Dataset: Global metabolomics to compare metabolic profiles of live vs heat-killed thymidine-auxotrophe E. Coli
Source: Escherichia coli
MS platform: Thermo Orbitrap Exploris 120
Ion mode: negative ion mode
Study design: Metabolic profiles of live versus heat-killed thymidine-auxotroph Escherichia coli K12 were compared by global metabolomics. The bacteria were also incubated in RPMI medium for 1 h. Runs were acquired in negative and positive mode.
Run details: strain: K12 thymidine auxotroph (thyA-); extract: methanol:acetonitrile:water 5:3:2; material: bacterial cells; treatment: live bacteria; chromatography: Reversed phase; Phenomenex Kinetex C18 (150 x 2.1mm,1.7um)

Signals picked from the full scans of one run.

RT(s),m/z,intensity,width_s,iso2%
34,294.928,1.1e5,1,-
34,488.877,1.1e5,1,-
34,517.998,1.1e5,2,-
34,288.839,1.0e5,1,-
34,441.068,9.7e4,2,-
34,840.046,9.5e4,2,-
34,214.996,8.6e4,1,-
34,112.937,8.2e4,2,-
34,512.823,8.1e4,1,-
34,326.989,7.6e4,2,-
34,423.054,7.2e4,2,-
34,532.841,6.6e4,1,-
34,322.826,6.4e4,1,-
34,434.864,6.1e4,2,-
34,158.925,6.1e5,1,-
34,102.056,3.4e5,2,-
34,260.089,2.8e5,2,-
34,174.041,2.6e5,2,-
34,229.012,2.2e5,3,-
34,286.843,2.1e5,2,-
34,80.002,1.4e5,28,-
34,186.990,1.3e5,3,-
34,233.078,1.1e5,3,-
34,243.062,9.8e4,2,-
34,179.892,9.5e4,2,-
34,289.838,8.1e4,2,-
34,338.989,7.8e4,1,-
34,131.035,7.0e4,2,-
34,637.022,6.5e4,1,-
35,246.098,6.0e5,2,-
35,161.046,5.4e5,2,-
35,147.030,4.4e5,2,-
35,219.051,4.0e5,2,-
35,255.110,3.9e5,2,-
35,105.019,3.8e5,1,-
35,213.088,3.7e5,2,-
35,129.019,3.5e5,2,-
35,267.072,3.3e5,2,-
35,208.962,3.2e5,2,-
35,287.841,3.2e5,2,-
